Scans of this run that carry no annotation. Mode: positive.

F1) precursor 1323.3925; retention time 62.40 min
strong (>30%): 355.107 429.182 503.170 1260.192
medium (5-30%): 282.026 325.937 356.081 371.204 430.169 448.248 519.306 826.823 890.360 958.909 1014.854 1022.321 1037.642 1093.179 1258.938 1262.476 1264.055 1264.882

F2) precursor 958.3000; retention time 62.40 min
strong (>30%): 237.079 238.079 239.076 845.399 901.460 902.469
medium (5-30%): 160.130 183.847 240.078 241.080 372.031 464.550 501.466 526.229 686.816 762.296 789.331 825.425 844.399 846.398 872.027 900.449

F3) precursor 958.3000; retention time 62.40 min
strong (>30%): 909.182 958.304
weak (<5%): 236.988 238.018 238.998 901.552 907.712 909.949

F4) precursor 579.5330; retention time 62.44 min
strong (>30%): 239.192 267.208
medium (5-30%): 123.047 137.097 151.095 165.151 221.169 249.184
weak (<5%): 125.112 267.969 295.278 297.304 325.376

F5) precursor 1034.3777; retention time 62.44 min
strong (>30%): 698.526 756.645 888.789 970.955 974.953 1015.906 1016.996
medium (5-30%): 309.293 407.340 408.237 570.875 650.520 681.785 713.197 766.592 792.647 798.708 837.859 894.632 947.170 949.868 974.049

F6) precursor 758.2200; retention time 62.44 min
strong (>30%): 149.045 184.073 221.084 225.043 281.051 299.062 341.018 355.070 359.029 415.037
medium (5-30%): 147.066 167.055 239.095 285.010 326.966 344.976 429.089 475.004
weak (<5%): 207.032 223.064 266.999 400.985

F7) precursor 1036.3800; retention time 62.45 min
strong (>30%): 433.342 459.337 461.429 1009.662 1019.099
medium (5-30%): 308.301 341.372 350.355 372.200 434.331 458.308 651.497 700.563 723.543 771.782 828.857 835.811 874.145 909.639 962.671 1001.120 1018.338

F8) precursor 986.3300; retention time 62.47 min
strong (>30%): 477.024 626.433 843.876 846.708 891.248 908.780 909.458 926.389 968.911
medium (5-30%): 253.989 282.172 402.330 501.436 548.416 576.522 628.787 715.384 822.865 897.538 927.136 953.998 967.914

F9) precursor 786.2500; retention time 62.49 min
strong (>30%): 184.015 726.549
medium (5-30%): 601.632 602.572 644.691 725.575 727.553 767.720 768.737
weak (<5%): 185.016 503.106 645.670

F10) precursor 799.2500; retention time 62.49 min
strong (>30%): 183.999
medium (5-30%): 657.605 658.709 739.504 740.535 755.578 756.554 780.768 781.721
weak (<5%): 615.638

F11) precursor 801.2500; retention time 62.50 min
strong (>30%): 184.013 659.629 660.657
medium (5-30%): 185.020 741.635 757.550 782.725 783.782
weak (<5%): 572.626 638.777 676.619 677.573 740.835 742.752 758.621

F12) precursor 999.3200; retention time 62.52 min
strong (>30%): 661.404 837.629 981.472 982.152
medium (5-30%): 355.134 371.346 396.440 763.346 789.728 810.572 835.724 836.795 875.671 881.501 883.089 911.654 922.489 936.572 939.789 943.245 950.478 967.566

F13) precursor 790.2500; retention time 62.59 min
strong (>30%): 183.967
medium (5-30%): 184.943 185.951 771.757
weak (<5%): 605.683 649.656 747.509

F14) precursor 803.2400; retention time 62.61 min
strong (>30%): 183.984 759.638
medium (5-30%): 184.917 661.602 678.653 679.577 743.565 760.665 784.770 785.805
weak (<5%): 355.106 371.146 414.331 442.377 660.675 662.652 680.671 744.621

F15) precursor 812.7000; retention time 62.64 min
strong (>30%): 183.998 627.622 794.813
medium (5-30%): 632.758 752.637 753.619 795.806
weak (<5%): 184.922 605.545 614.534 650.858 671.989 714.773 754.623 793.787

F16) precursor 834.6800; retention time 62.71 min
strong (>30%): 776.674
medium (5-30%): 774.665 775.715
weak (<5%): 446.390 649.620 652.725 747.644 777.661

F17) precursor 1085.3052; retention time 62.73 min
strong (>30%): 355.030 355.986 357.043 371.044 372.093 373.149 445.152 447.164 1037.385 1067.868 1068.960
medium (5-30%): 266.947 280.901 341.042 341.953 429.151 431.292 446.222 461.377 801.635 1026.006 1041.034

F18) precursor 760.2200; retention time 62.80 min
strong (>30%): 149.045 184.073 281.051 299.062
medium (5-30%): 167.055 221.084 225.043 239.095 282.052 283.048 300.062 301.059 341.018 343.016 344.976 355.070 357.068 359.028 360.029 361.026 415.037 417.035

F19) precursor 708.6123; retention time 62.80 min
strong (>30%): 663.428
medium (5-30%): 408.400 409.323 410.409 411.338 603.555 607.393 691.609
weak (<5%): 407.298 602.612 673.579

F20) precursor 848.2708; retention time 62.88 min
strong (>30%): 237.026
medium (5-30%): 183.997 207.008 311.073 355.045 371.092 385.143 429.086 445.107 459.131 706.668 707.643 741.287 788.639 789.604 804.696 805.625 829.388
weak (<5%): 281.054 341.002 519.190 787.705

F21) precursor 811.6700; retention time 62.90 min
strong (>30%): 751.639 752.563
medium (5-30%): 183.998 627.608 670.660 750.821
weak (<5%): 628.570 753.306 793.693

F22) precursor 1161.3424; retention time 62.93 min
strong (>30%): 355.152 429.170 1112.688 1113.368 1127.409
medium (5-30%): 281.094 341.098 356.132 357.090 430.112 431.263 447.123 503.113 504.252 505.202 1111.843
weak (<5%): 282.061 283.071 371.137 373.220 577.295 1097.150

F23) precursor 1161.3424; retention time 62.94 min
strong (>30%): 429.113 1112.111 1126.374
medium (5-30%): 281.112 341.027 355.102 356.094 430.088 445.171 503.131 504.101 1125.724
weak (<5%): 267.006 282.104 324.943 342.132 369.079 371.063 578.219 651.313 1095.982 1110.556

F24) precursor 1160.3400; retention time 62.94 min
strong (>30%): 355.025 429.054 1111.151 1125.332
medium (5-30%): 267.026 281.112 340.974 371.123 445.211 503.108 577.144 1095.088
weak (<5%): 250.965 325.044 415.213 651.176 1109.777

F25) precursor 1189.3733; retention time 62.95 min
strong (>30%): 281.079 355.120 356.091 357.047 429.044 430.051 431.078 504.144 1113.307 1127.257
medium (5-30%): 267.068 324.959 341.032 342.136 371.122 445.143 446.159 503.165 505.106 577.224 579.235 653.114

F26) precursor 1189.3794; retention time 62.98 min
strong (>30%): 340.990 355.022 356.107 429.063 430.044 1112.334
medium (5-30%): 266.943 280.999 282.036 325.026 326.883 342.011 371.118 372.098 445.171 446.141 503.040 504.104 577.220 904.261 1111.646 1126.220

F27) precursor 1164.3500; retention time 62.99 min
strong (>30%): 1115.318 1129.475
medium (5-30%): 283.094 342.081 355.168 356.161 357.121 358.174 373.341 429.121 430.138 431.113 432.096 433.093 504.175 505.217 1114.529 1128.626
weak (<5%): 281.106 341.201 372.192 579.337

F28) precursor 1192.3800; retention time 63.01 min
strong (>30%): 355.095 356.112 357.059 358.284 429.120 430.040 431.104 432.118 433.088 505.171 1115.187 1129.400
medium (5-30%): 281.104 283.090 341.048 342.048 343.067 445.322 503.189 504.133 506.110 1114.073

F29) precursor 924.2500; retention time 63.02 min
strong (>30%): 237.079
medium (5-30%): 238.080 239.075 311.101 376.239
weak (<5%): 90.082 109.948 128.069 132.133 132.138 134.983 273.904 325.919 383.344 515.130 636.280 883.098 890.840

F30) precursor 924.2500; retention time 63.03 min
strong (>30%): 236.985
medium (5-30%): 207.050 237.985 239.050 311.145 312.062 341.050 355.086 371.124 429.099 430.135 431.116 447.157
weak (<5%): 282.981 357.206 373.117 385.288 386.166 445.194 459.202 533.237 535.171

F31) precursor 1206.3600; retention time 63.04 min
strong (>30%): 431.252 826.394 950.099 955.951 995.228 1020.144 1038.927 1048.320 1157.163 1188.185 1190.256
medium (5-30%): 633.198 809.726 834.335 927.007 953.234 1068.017 1071.584 1098.007 1103.094 1145.866 1189.278

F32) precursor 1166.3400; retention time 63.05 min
strong (>30%): 1117.298 1131.411
medium (5-30%): 283.185 341.213 355.129 356.148 357.086 357.988 359.101 430.201 431.239 432.171 433.115 505.121 505.972 507.230 1116.026 1130.484
weak (<5%): 434.154 449.185 1100.988

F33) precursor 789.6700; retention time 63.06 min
strong (>30%): 183.978
medium (5-30%): 184.985 771.721
weak (<5%): 185.987 789.674

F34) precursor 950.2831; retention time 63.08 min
strong (>30%): 810.697 863.810 868.766 873.352 890.467 904.911 918.672 931.969 932.846
medium (5-30%): 236.982 503.185 577.420 608.871 667.485 691.872 696.531 706.939 824.882 832.609 886.814 911.967 913.607

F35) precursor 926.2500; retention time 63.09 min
strong (>30%): 237.071 237.996 239.078
medium (5-30%): 207.047 208.988 240.002 267.014 311.219 312.071 313.079 343.066 357.189 372.112 373.162 431.221 463.180 523.236 535.294 611.325 808.875 866.746 894.204

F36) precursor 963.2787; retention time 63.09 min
strong (>30%): 315.092 407.259 707.652 883.078 903.641 904.660 905.766 906.954 945.821 946.926
medium (5-30%): 335.009 492.012 677.937 746.110 754.825 782.715 787.883 828.538 834.770 900.954 929.547 931.834

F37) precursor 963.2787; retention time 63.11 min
strong (>30%): 881.697 945.075 946.016 947.126
medium (5-30%): 404.937 711.539 775.973 811.619 817.991 829.326 835.998 840.044 844.245 874.726 875.843 879.762 889.245 903.918 904.654 927.456 929.916 933.432

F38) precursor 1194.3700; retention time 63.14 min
strong (>30%): 270.053 357.065 358.129 429.228 431.103 433.127 1117.467 1131.591
medium (5-30%): 281.179 283.117 355.043 359.280 373.178 430.190 432.201 504.060 505.165 506.228 507.240 577.162 788.991 1178.335

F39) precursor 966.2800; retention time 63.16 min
strong (>30%): 493.470 917.425 920.878 922.584 947.850 948.669
medium (5-30%): 237.119 463.032 565.171 577.651 669.590 697.714 756.807 759.006 806.481 817.036 867.023 889.232 905.756 906.765 908.697 933.883

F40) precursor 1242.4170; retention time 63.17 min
strong (>30%): 996.107 1182.234 1183.068 1224.105 1225.107
medium (5-30%): 381.143 806.723 814.814 827.736 837.024 837.774 939.962 971.625 984.013 1048.661 1052.964 1121.794 1154.107 1181.128 1197.056 1206.112 1210.283

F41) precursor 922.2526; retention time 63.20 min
strong (>30%): 237.039
medium (5-30%): 207.018 237.796 281.046 311.073 341.088 355.042 371.117 429.106 445.153 459.211 519.157 607.160
weak (<5%): 266.980 385.154 503.189 533.265

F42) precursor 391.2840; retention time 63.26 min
strong (>30%): 113.064 148.917 279.091
medium (5-30%): 166.949 260.980 373.265
weak (<5%): 294.286

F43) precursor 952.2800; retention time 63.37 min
strong (>30%): 903.327
medium (5-30%): 237.071 902.292 933.853 934.859
weak (<5%): 445.330 491.098 681.277 810.623 822.992 875.364 918.032 935.937

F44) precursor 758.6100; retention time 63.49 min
strong (>30%): 364.217 392.281 420.301 740.649
medium (5-30%): 184.023 281.000 339.264 367.311 390.268 395.353 429.027 503.079 617.609 699.557 741.650
weak (<5%): 340.909 355.159 364.866 369.291 393.199 412.335 446.290

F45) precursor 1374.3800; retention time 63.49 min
strong (>30%): 1295.612 1297.082
medium (5-30%): 135.018 167.989 457.732 530.171 577.494 623.101 664.761 689.393 705.066 960.126 1198.343

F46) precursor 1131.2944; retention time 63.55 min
strong (>30%): 340.962 355.012 356.062 357.039 371.042 372.067 429.134 431.138 445.106 446.155 447.173
medium (5-30%): 266.960 267.916 281.073 283.021 341.991 342.998 373.053 430.087 503.120 505.201 521.174

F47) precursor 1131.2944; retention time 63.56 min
strong (>30%): 266.932 281.072 341.001 342.073 355.137 356.137 371.103 372.171 429.154 430.053 445.087 446.129
medium (5-30%): 251.043 267.965 325.109 503.194 504.149 519.221 520.154 594.220 1113.036 1114.382

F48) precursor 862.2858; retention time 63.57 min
strong (>30%): 237.020 802.632 803.611
medium (5-30%): 206.999 311.046 355.038 371.052 385.075 445.110 459.192 533.128 607.196 677.624
weak (<5%): 266.941 280.978 341.029 429.054 678.650 679.638 681.152 775.617 816.699

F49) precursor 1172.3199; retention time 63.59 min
strong (>30%): 787.460 835.889 907.052 1113.051 1127.994 1137.126 1154.618 1155.477 1156.179
medium (5-30%): 401.258 445.205 515.383 546.283 678.083 689.556 908.498 950.888 959.358 1094.968 1116.216 1129.434 1141.213

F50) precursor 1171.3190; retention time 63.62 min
strong (>30%): 1126.898 1127.792 1154.134
medium (5-30%): 519.538 572.887 715.789 797.739 838.036 842.489 919.630 949.303 969.832 1040.471 1042.454 1048.931 1054.842 1094.078 1113.111 1114.191 1139.908 1155.153 1156.055

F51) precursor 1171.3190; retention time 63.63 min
strong (>30%): 1125.770 1153.174
medium (5-30%): 608.557 785.645 813.862 835.838 836.789 837.752 870.421 941.960 1041.981 1082.949 1109.205 1111.228 1112.150 1113.196 1126.824 1127.804 1128.650 1135.726 1136.535 1154.183

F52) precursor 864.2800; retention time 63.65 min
strong (>30%): 237.079
medium (5-30%): 184.073 223.064 238.080 239.076
weak (<5%): 146.982 149.045 207.998 225.044 311.098

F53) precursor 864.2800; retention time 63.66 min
strong (>30%): 237.009 804.652 805.590
medium (5-30%): 184.067 206.974 208.031 237.985 239.001 311.114 312.104 355.169 373.143 447.120 547.590 609.230 679.556 681.596 723.734 782.546 800.863 801.791
weak (<5%): 845.778

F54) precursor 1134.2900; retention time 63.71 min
strong (>30%): 268.059 340.964 342.101 343.026 355.079 356.023 357.112 359.187 371.095 372.167 373.101 429.060 430.160 431.156 445.112 446.164 447.142 448.112 521.197 1074.036 1115.963 1116.867

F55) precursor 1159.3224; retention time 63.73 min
strong (>30%): 429.129 835.769 1098.875 1113.991 1141.077 1142.033
medium (5-30%): 341.000 355.073 356.167 371.205 430.096 445.358 446.164 836.838 838.112 861.718 938.803 1095.828 1099.911 1100.857 1123.173 1124.115

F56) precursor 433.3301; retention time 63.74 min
strong (>30%): 85.103 127.060 141.061 275.071 289.081 320.879 322.923
medium (5-30%): 99.057 148.936 210.923 293.121 307.155 318.950 321.971 345.046 415.321 416.377 424.817
weak (<5%): 208.989 370.265 387.362 388.231

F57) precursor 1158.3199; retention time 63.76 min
strong (>30%): 341.069 355.059 371.185 429.113 445.131 835.724 996.874 1098.034 1098.859 1112.528 1140.107 1141.032
medium (5-30%): 280.960 810.698 837.742 1039.648 1070.101 1083.178 1084.774 1095.061 1122.295 1142.446

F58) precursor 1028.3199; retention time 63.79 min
strong (>30%): 237.079
medium (5-30%): 238.080 239.076
weak (<5%): 163.060 223.063 311.096

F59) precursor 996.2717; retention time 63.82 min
strong (>30%): 237.063
medium (5-30%): 281.121 311.101 341.055 355.081 371.096 385.236 429.118 445.187 459.190 503.166 533.241 607.308
weak (<5%): 206.980 237.785 266.998 519.223 681.305 755.337 964.317 978.034 979.039

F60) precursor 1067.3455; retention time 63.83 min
strong (>30%): 635.576 636.532 758.508 786.650 801.481 1012.703 1050.017 1050.938
medium (5-30%): 812.306 835.847 881.610 912.187 986.907 991.131 994.031 996.907 1002.155 1006.099 1007.958 1008.938 1009.849 1011.415

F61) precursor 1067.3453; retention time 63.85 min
strong (>30%): 312.981 635.507 671.516 709.779 725.660 758.558 783.607 785.695 797.946 836.745 837.811 872.511 919.481 923.721 925.797 936.097 955.923 965.141 1009.810 1011.673 1049.124 1050.238

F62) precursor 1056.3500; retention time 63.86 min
strong (>30%): 979.414
medium (5-30%): 237.141 403.199 661.708 699.676 836.833 944.564 952.772 978.530 994.191 995.931 1000.699 1019.979 1038.000 1039.143
weak (<5%): 311.999 415.037 503.257 672.522 711.254 757.380 1003.308

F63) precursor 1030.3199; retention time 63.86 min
strong (>30%): 237.079 238.079 239.076
medium (5-30%): 163.060 223.063 240.077 311.096
weak (<5%): 149.046 241.073 312.096 722.859 957.735

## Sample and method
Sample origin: Mus musculus
Acquired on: LTQ Orbitrap Velos
Study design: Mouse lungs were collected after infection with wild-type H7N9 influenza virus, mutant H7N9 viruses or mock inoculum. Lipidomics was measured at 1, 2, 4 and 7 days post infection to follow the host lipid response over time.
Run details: time: 2 days; material: lung; method: lipidomics LC-MS/MS positive mode, LTQ Orbitrap Velos
Project: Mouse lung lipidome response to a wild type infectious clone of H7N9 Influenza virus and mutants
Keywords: omics, lipidomics, H7N9
